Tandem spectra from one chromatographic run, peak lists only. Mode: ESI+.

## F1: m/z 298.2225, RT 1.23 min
57.0708[71]
74.0970[999]
122.0710[41]
152.0567[951]
246.8848[49]
246.9934[54]
248.9724[67]
267.9972[54]
268.9634[49]
284.0302[155]

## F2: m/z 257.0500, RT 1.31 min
80.9455[68]
84.9602[104]
96.9560[54]
116.9662[123]
142.9818[541]
156.9984[77]
168.9978[143]
187.0083[999]
200.9194[173]
213.0242[579]
218.9302[175]
223.9817[63]
228.2725[56]
228.9143[78]
233.8931[92]
239.1811[64]
246.9250[81]
257.0505[855]

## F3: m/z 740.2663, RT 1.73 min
55.0213[33]
57.0706[110]
74.0971[999]
75.9553[30]
216.8222[228]
256.9189[36]
303.3193[43]
303.3532[31]

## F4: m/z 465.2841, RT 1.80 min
52.9345[18]
57.0706[28]
58.0125[18]
74.0970[999]
81.9820[18]
89.9224[19]
136.0303[17]
164.8732[19]
185.8916[18]
217.1869[123]
230.1533[17]
239.1475[100]
303.3362[36]
312.2388[102]
386.2567[20]
397.0430[19]

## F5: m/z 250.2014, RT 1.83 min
57.0706[86]
64.0563[47]
65.0704[48]
74.0970[999]
74.9794[48]
78.8695[47]
99.9109[60]
163.9665[58]
198.9002[52]
206.9832[118]
223.9836[81]
226.9221[53]
229.0031[110]

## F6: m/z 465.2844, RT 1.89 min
57.0706[43]
74.0970[999]
239.1496[109]
312.2390[124]

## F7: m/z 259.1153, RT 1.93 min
74.0970[260]
93.0894[21]
93.9241[20]
146.0596[50]
194.9409[70]
198.1498[25]
212.9508[106]
214.8447[24]
223.9925[28]
225.8853[28]
249.0285[50]
259.1152[999]

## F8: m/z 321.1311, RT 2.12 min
74.0971[120]
204.8831[35]
223.9864[59]
303.1408[501]
321.1285[999]

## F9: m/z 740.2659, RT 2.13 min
57.0706[114]
74.0970[999]
165.1336[41]
219.2766[111]
612.1160[39]
688.2292[39]

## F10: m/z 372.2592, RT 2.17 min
57.0707[71]
73.0474[86]
74.0971[999]
87.0448[50]
89.0603[32]
90.0919[18]
91.0580[240]
92.0570[36]
115.0568[35]
141.1256[15]
203.1078[26]
272.2661[18]
285.0102[39]
286.0107[113]
300.0591[29]
307.0862[17]
356.0701[36]
368.7986[18]

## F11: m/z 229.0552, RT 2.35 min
73.0654[55]
80.9456[34]
98.9563[21]
112.9713[22]
116.9665[181]
130.9820[403]
142.9821[41]
152.9663[39]
153.0026[29]
154.9817[29]
156.9976[137]
168.9975[33]
171.0132[939]
185.0286[45]
197.0293[25]
203.0393[37]
211.0445[54]
229.0550[999]

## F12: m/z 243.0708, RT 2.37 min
73.0655[238]
80.9457[53]
116.9661[153]
130.9819[392]
144.9975[865]
156.9978[108]
164.9851[46]
171.0132[656]
185.0290[999]
186.9536[90]
191.9854[75]
192.9651[38]
203.0395[96]
206.9795[83]
211.0454[65]
220.0267[121]
229.0550[393]
243.0712[470]

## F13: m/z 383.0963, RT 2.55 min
143.0217[143]
162.0163[135]
203.0428[999]

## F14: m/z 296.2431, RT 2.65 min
57.0344[24]
57.0706[80]
65.8959[23]
74.0970[999]
89.0607[25]
216.8906[105]
234.9020[73]
244.8873[127]
244.9120[32]
263.7980[29]
272.8814[36]

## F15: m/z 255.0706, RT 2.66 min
57.0706[46]
74.0968[42]
80.9458[135]
81.0704[88]
98.9560[91]
116.9664[574]
125.0600[42]
130.9814[34]
139.9819[41]
142.9819[270]
154.9824[119]
156.9975[999]
171.0126[215]
179.0176[61]
197.0290[704]
215.0394[654]
219.0834[104]
255.0710[341]

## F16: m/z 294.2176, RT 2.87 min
57.0706[64]
70.0487[60]
74.0969[252]
89.9783[54]
176.0707[999]
186.1844[112]
252.9740[124]
272.9433[56]

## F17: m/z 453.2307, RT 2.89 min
56.0085[17]
67.0053[16]
91.9544[18]
169.1477[20]
217.0751[125]
342.8767[22]
421.2048[120]
435.1658[13]
435.2198[999]
453.2307[964]

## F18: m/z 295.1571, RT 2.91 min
77.0059[360]
89.0602[276]
95.0163[999]
109.0319[20]
113.0268[43]
117.0370[13]
118.0322[30]
119.0161[13]
121.0317[99]
133.0865[28]
145.0680[442]
147.0472[360]
165.0578[47]
189.0942[639]
191.0736[12]
277.1487[21]

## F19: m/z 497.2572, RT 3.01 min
57.9805[38]
66.9225[30]
74.0965[36]
82.9792[30]
89.0601[62]
122.0712[36]
211.7793[29]
215.9656[34]
465.2303[999]
475.4106[30]
479.2475[58]
497.2563[524]

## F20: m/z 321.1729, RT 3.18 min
73.0654[21]
74.0970[95]
77.0059[350]
91.0548[14]
95.0164[999]
99.0265[15]
101.0424[15]
109.0319[18]
113.0269[44]
117.0370[25]
118.0324[30]
121.0318[51]
145.0680[357]
147.0473[188]
165.0575[26]
168.1243[53]
189.0941[70]
248.0808[22]

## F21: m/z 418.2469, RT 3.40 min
73.0654[44]
74.0970[76]
77.0059[427]
87.0444[21]
89.0604[37]
95.0164[999]
113.0266[40]
117.0916[16]
118.0318[28]
121.0317[113]
145.0680[699]
147.0472[952]
165.0580[120]
189.0942[257]
191.0733[110]
233.1199[28]
235.0993[30]
365.1975[21]

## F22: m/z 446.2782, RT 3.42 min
73.0654[44]
74.0972[81]
77.0060[279]
89.0603[37]
91.0578[92]
95.0164[799]
103.0394[32]
113.0269[34]
121.0319[101]
145.0680[672]
147.0473[999]
165.0574[144]
167.0551[40]
189.0943[279]
191.0736[155]
235.1001[46]
360.0299[48]
365.2000[32]

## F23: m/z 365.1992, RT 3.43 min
73.0654[25]
74.0970[16]
77.0059[325]
95.0163[999]
99.0265[10]
109.0320[15]
113.0270[37]
117.0369[24]
117.0910[17]
118.0322[40]
119.0162[18]
121.0316[60]
145.0680[277]
147.0472[375]
165.0578[50]
189.0941[72]
191.0738[23]

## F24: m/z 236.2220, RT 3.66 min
57.0706[116]
74.0970[999]
81.0904[26]
181.0398[48]
194.9404[27]
202.9520[42]
213.9230[82]
218.1545[119]

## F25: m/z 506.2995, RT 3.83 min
73.0653[23]
74.0971[59]
77.0059[270]
89.0603[37]
95.0164[705]
99.0264[12]
103.0218[16]
113.0269[34]
117.0913[21]
118.0323[21]
119.0159[18]
121.0318[81]
145.0680[259]
147.0472[999]
165.0578[120]
189.0942[108]
191.0733[177]
235.0995[18]

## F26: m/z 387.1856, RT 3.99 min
57.0706[61]
74.0972[38]
116.9663[82]
142.9819[535]
156.9974[109]
160.9925[36]
168.9977[89]
183.0135[40]
187.0080[999]
213.0237[503]
217.0551[68]
225.0601[93]
231.0344[33]
243.0709[414]
257.0499[646]
269.0865[127]
313.1124[804]
387.1857[305]

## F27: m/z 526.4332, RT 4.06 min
74.0970[17]
83.0860[36]
100.1125[388]
111.0442[20]
127.0867[17]
128.0705[49]
139.0865[39]
140.0707[22]
182.1540[100]
209.1649[349]
210.1489[340]
226.1914[117]
228.1589[21]
326.2798[77]
335.2440[20]
336.2280[90]
435.3327[322]
453.3436[999]

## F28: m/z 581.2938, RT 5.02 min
74.0971[56]
194.8529[69]
203.0732[56]
218.9389[104]
218.9646[173]
303.3250[79]
581.2857[999]

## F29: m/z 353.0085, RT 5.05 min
57.0703[14]
74.0970[116]
122.0060[66]
136.0215[90]
140.0160[23]
150.0009[335]
151.0087[447]
153.9777[22]
165.9780[308]
166.9858[902]
167.9935[301]
168.0111[134]
181.9729[104]
256.0118[16]
284.0069[214]
316.9870[999]
334.9977[172]

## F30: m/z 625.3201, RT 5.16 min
73.9733[48]
74.0971[103]
216.9218[380]
303.3238[121]
361.3860[52]
625.3152[999]

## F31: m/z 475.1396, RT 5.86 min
113.0713[21]
170.0711[27]
229.1087[23]
231.1240[27]
257.1033[111]
295.0501[20]
303.1352[28]
328.0385[214]
331.1300[42]
339.0755[28]
345.1461[32]
347.1613[76]
375.1563[162]
393.1664[18]
413.1024[162]
439.1182[24]
457.1286[999]
475.1394[439]

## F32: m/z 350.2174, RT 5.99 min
57.0706[102]
74.0970[999]

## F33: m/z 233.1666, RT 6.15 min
55.0549[42]
63.0001[64]
81.0704[16]
83.0860[17]
87.0363[43]
105.0466[26]
105.0699[20]
131.0855[23]
135.0800[28]
151.0325[190]
159.0810[18]
159.1178[14]
161.1090[649]
179.1198[286]
194.9410[29]
205.1229[15]
212.9515[34]
233.1669[999]

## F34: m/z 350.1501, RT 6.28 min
50.0249[56]
56.9197[54]
57.0707[113]
74.0970[999]
88.0221[669]
93.9437[55]
177.1824[68]
234.9302[69]
303.3451[150]

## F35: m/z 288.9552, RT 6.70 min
54.9706[45]
60.0487[50]
63.0003[503]
64.9973[927]
67.0437[39]
98.9847[999]
125.0000[523]
134.1543[43]
143.0845[60]
160.9764[230]
162.9735[403]
224.9661[218]
226.9622[127]
237.9090[65]
271.1697[59]
288.9562[79]

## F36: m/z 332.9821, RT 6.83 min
71.0497[41]
74.0971[168]
81.0703[44]
95.0858[46]
106.0649[42]
136.0215[413]
138.0372[164]
143.0863[42]
151.0083[87]
152.0165[159]
153.9784[233]
169.9738[58]
181.9730[999]
182.9807[221]
197.9677[627]
224.0598[40]
285.0157[407]
332.9821[52]

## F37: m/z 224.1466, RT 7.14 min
62.9904[105]
67.0550[53]
72.0450[37]
77.0059[256]
81.0008[44]
95.0164[445]
96.9959[42]
97.0473[96]
115.0577[100]
133.0681[999]
144.9977[52]
149.0629[30]
151.0785[143]
155.9747[62]
156.0844[61]
177.9563[66]
200.9731[40]
201.1305[300]

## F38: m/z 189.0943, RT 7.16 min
61.0111[13]
77.0060[373]
95.0164[999]
99.0265[18]
101.0418[16]
109.0321[19]
113.0268[44]
114.9712[12]
117.0370[20]
118.0323[46]
119.0163[18]
121.0318[68]
137.9871[16]
145.0681[53]
147.0473[549]
165.0580[50]
165.9820[22]
189.0943[113]

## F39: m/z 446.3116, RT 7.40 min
57.0706[100]
73.0473[39]
74.0970[999]
77.0060[171]
89.0600[47]
91.0578[74]
95.0164[349]
118.0317[19]
121.0316[31]
145.0680[429]
147.0473[217]
167.0547[37]
189.0941[167]
218.1171[90]
225.0407[21]
233.1200[35]
303.3365[28]
360.0302[29]

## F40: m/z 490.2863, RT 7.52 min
73.0656[37]
74.0972[20]
77.0059[495]
89.0601[68]
95.0164[691]
113.0267[19]
117.0911[27]
118.0319[25]
119.0163[17]
121.0318[75]
145.0680[591]
147.0472[999]
165.0580[85]
167.0558[12]
189.0942[239]
191.0733[123]
233.1203[25]
235.0997[31]

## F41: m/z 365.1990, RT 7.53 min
61.0112[13]
73.0652[31]
74.0971[33]
77.0059[342]
89.0602[12]
95.0163[999]
99.0266[13]
113.0267[45]
117.0371[19]
118.0320[52]
119.0165[23]
121.0319[74]
145.0679[328]
147.0473[367]
165.0577[53]
189.0944[60]
191.0737[19]
217.2225[43]

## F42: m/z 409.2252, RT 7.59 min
61.0112[11]
73.0655[22]
74.0971[78]
77.0060[333]
95.0164[999]
109.0320[19]
113.0269[37]
117.0372[19]
118.0322[53]
119.0162[26]
121.0317[90]
145.0681[197]
147.0473[572]
165.0579[80]
189.0939[47]
191.0733[26]
216.9898[57]
303.3187[11]

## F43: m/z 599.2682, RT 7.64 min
74.0972[200]
89.0599[86]
185.9534[39]
208.9916[46]
216.9200[280]
303.3296[82]
311.0286[81]
599.2675[999]

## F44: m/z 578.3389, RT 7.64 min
73.0654[27]
77.0059[337]
87.0446[15]
89.0603[91]
95.0164[590]
113.0267[16]
117.0370[11]
117.0917[16]
118.0320[26]
119.0162[19]
121.0318[74]
133.0858[20]
145.0680[219]
147.0472[999]
165.0579[96]
189.0941[85]
191.0734[186]
235.0995[22]

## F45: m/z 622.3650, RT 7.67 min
73.0290[18]
73.0654[38]
77.0059[311]
87.0446[32]
89.0602[144]
95.0163[684]
113.0267[22]
117.0912[22]
118.0321[31]
119.0160[24]
121.0317[80]
133.0860[32]
145.0680[237]
147.0472[999]
165.0578[105]
189.0941[97]
191.0733[205]
235.0996[37]

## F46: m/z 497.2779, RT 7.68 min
73.0655[40]
74.0970[134]
77.0059[290]
89.0600[33]
95.0163[999]
99.0263[19]
109.0318[20]
113.0269[61]
117.0369[16]
118.0318[56]
119.0160[32]
121.0320[83]
145.0681[189]
147.0473[620]
165.0580[77]
189.0938[55]
191.0729[70]
303.3272[21]

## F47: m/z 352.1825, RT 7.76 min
57.0707[39]
70.0657[46]
74.0970[354]
134.0293[39]
161.9230[40]
167.9946[52]
180.0571[42]
219.0575[97]
272.2592[252]
279.0934[999]
341.3987[41]

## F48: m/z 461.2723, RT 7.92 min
57.0706[45]
57.9565[20]
67.0829[30]
71.8818[22]
74.0971[374]
75.1003[79]
97.0179[21]
125.8973[24]
277.2997[25]
303.3325[29]
461.2724[999]

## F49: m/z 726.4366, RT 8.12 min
57.0706[78]
59.9909[13]
73.0290[14]
74.0970[999]
89.0602[23]
116.0532[106]
172.1155[455]
327.1786[17]
726.4318[54]

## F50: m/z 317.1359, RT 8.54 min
55.0548[59]
69.0705[146]
74.0969[119]
81.0707[104]
95.0853[48]
97.1012[67]
121.1009[58]
125.0965[65]
135.1169[45]
151.0181[50]
189.1109[59]
271.2042[106]
303.3162[57]
317.1356[999]

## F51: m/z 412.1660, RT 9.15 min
57.0706[138]
59.0269[26]
74.0970[793]
88.0220[999]
105.0336[30]
146.8160[29]
390.3324[33]

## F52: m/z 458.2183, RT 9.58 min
57.0706[93]
74.0970[814]
75.1002[18]
76.0398[29]
81.0704[20]
89.0597[22]
95.0860[33]
97.0652[23]
135.1168[42]
153.1270[27]
189.1119[18]
202.9619[348]
210.1496[43]
217.1436[102]
219.1905[62]
220.9726[999]
303.0503[153]
303.3287[25]

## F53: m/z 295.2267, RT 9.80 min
55.0549[253]
57.0706[999]
67.0549[424]
69.0705[333]
79.0549[286]
81.0704[550]
83.0861[484]
93.0704[379]
95.0497[256]
95.0860[500]
107.0860[324]
109.1016[412]
119.0857[278]
127.1118[311]
133.1012[305]
179.1431[800]
277.2165[591]
295.2250[759]

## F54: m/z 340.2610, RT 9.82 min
57.0706[133]
72.0451[13]
74.0970[999]
81.0704[19]
83.0860[13]
93.0703[12]
95.0860[12]
98.9846[431]
116.9950[10]
123.1169[10]
155.0468[49]
186.2220[19]
211.1086[13]
219.8300[12]
219.8545[18]
322.2746[27]

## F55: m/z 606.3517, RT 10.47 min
73.0474[28]
77.0059[228]
89.0602[118]
91.0579[30]
95.0163[332]
117.0733[53]
118.0320[20]
121.0317[50]
133.0859[36]
145.0680[219]
147.0472[999]
161.0990[29]
165.0576[68]
189.0942[100]
191.0734[191]
221.0845[16]
235.1000[25]
239.0948[104]

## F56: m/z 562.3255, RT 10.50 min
73.0473[48]
73.0655[27]
77.0059[425]
89.0602[124]
91.0580[48]
95.0163[483]
117.0732[80]
118.0320[30]
121.0317[74]
133.0860[20]
145.0679[476]
147.0472[999]
161.0992[39]
165.0578[63]
189.0940[225]
191.0733[140]
235.0999[28]
239.0948[118]

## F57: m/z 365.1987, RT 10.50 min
61.0110[16]
73.0653[46]
77.0059[678]
81.0697[13]
89.0599[22]
95.0164[999]
113.0262[26]
117.0369[28]
118.0324[60]
119.0159[30]
121.0317[81]
145.0679[373]
147.0472[496]
165.0582[41]
189.0934[93]
191.0726[37]
220.1859[20]
220.2105[26]

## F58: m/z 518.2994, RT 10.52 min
73.0475[44]
77.0059[459]
89.0602[112]
91.0580[52]
95.0163[565]
117.0734[101]
118.0322[33]
121.0318[64]
133.0862[28]
145.0680[999]
147.0473[580]
161.0993[39]
165.0579[49]
189.0941[299]
191.0733[150]
233.1207[75]
239.0952[114]
321.1716[26]

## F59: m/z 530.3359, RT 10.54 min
57.0705[74]
59.0415[26]
74.0970[999]
75.1003[126]

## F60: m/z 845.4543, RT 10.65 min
74.0970[28]
89.0601[9]
93.9365[43]
93.9436[8]
171.0633[8]
305.1573[26]
331.1734[7]
349.1829[153]
375.1999[13]
389.2186[19]
393.1479[7]
393.2092[309]
433.2404[36]
435.2023[40]
437.2363[9]
479.2279[55]
523.2576[17]
845.4541[999]

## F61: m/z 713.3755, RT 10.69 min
57.0705[6]
59.0499[9]
74.0971[40]
89.0600[5]
173.0784[7]
217.1047[195]
257.1360[19]
261.1307[58]
301.1615[7]
435.2016[13]
461.2185[6]
479.2289[189]
519.2614[27]
523.2554[43]
713.3753[999]

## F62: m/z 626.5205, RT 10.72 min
57.0707[116]
59.0496[12]
74.0971[999]
81.0703[11]
89.0603[26]
171.0143[25]
173.0786[123]
174.0824[24]
213.1102[19]
303.3256[15]
435.2026[74]
436.2037[192]
476.2368[49]
479.2265[20]
480.2298[68]
527.5377[10]

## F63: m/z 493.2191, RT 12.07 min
57.0706[97]
74.0971[802]
152.0165[82]
217.9713[16]
217.9967[40]
227.0739[14]
284.1098[31]
322.1255[12]
323.1340[19]
338.1574[67]
340.1746[44]
346.0566[23]
364.0675[33]
402.1194[551]
420.1299[999]
420.1814[13]
420.1971[13]

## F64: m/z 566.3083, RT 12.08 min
57.0706[106]
59.0496[42]
71.0862[41]
74.0970[999]
75.1003[28]
112.8704[22]
131.0937[21]
226.2695[24]
236.8406[22]
303.3197[45]
402.1185[141]
420.1296[515]
502.1869[23]

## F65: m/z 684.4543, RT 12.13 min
57.0706[167]
74.0970[999]
217.1082[23]
217.1338[11]
311.0824[16]
367.1461[24]
387.1146[221]
443.1772[337]
499.2397[810]
555.3021[290]
611.3646[86]

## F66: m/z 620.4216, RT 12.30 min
57.0706[122]
74.0970[999]
89.0605[42]
133.0860[29]
162.0840[33]
303.3227[101]
367.6611[32]
522.9500[31]

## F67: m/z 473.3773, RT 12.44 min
54.0898[52]
58.4110[49]
65.7576[50]
74.0970[999]
79.5025[52]
80.1279[50]
89.5052[46]
93.7058[53]
94.4580[49]
194.5434[53]
195.5896[60]
216.9130[383]
303.3254[153]

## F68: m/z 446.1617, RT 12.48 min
74.0971[221]
115.9644[999]
133.9749[442]
140.0005[86]
143.0006[74]
145.0159[176]
155.0372[104]
155.9954[214]
156.9906[85]
161.0112[84]
173.0475[103]
211.0993[116]
213.9317[310]
217.0507[353]
231.9425[287]
241.1104[233]
282.1366[75]
303.3356[79]

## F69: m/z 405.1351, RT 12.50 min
92.9483[65]
115.9644[999]
128.0007[88]
131.0001[78]
133.9749[567]
140.0005[112]
143.0002[97]
145.0156[240]
155.0363[117]
155.9951[202]
156.9903[125]
161.0112[68]
173.0476[83]
187.0263[62]
211.0987[88]
213.9315[212]
231.9425[249]
241.1093[131]

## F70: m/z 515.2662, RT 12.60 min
57.0706[80]
74.0970[999]
91.9242[41]
130.9644[46]
217.7925[121]
217.8182[142]
303.3140[62]
303.3456[51]

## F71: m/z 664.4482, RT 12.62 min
57.0707[150]
59.0499[145]
61.9416[44]
74.0970[999]
86.9272[39]
89.0599[48]
179.9387[42]
224.1147[58]

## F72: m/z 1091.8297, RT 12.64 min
147.1857[208]
276.8116[26]
276.8423[25]
303.3281[54]
310.8679[17]
318.0949[43]
340.2505[116]
341.0115[19]
413.3407[999]
413.3942[15]
647.1186[19]
705.0992[23]
981.6096[25]
984.7704[21]

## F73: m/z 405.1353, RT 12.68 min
115.9643[999]
128.0004[76]
131.0002[73]
133.9747[528]
140.0008[69]
140.9958[49]
143.0005[93]
145.0157[176]
155.0365[84]
155.9954[151]
156.9905[110]
161.0107[67]
173.0472[77]
181.0518[44]
211.0989[74]
213.9310[171]
231.9424[207]
241.1097[169]

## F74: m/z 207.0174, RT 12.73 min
95.0608[27]
102.9569[19]
115.9643[999]
116.9724[96]
121.0651[12]
129.9790[13]
133.9748[418]
137.0820[80]
138.9796[13]
142.9748[21]
156.9910[93]
160.9867[12]
161.0831[13]
165.0770[19]
165.9904[34]
179.0919[21]
184.0014[119]
207.0174[16]

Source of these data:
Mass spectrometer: Q Exactive HF
Preparation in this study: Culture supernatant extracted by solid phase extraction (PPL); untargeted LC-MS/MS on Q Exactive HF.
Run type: medium control
Extract: solid phase extraction (PPL)
Data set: Iron Oxidizing Bacteria Exo-Metabolomics
MassIVE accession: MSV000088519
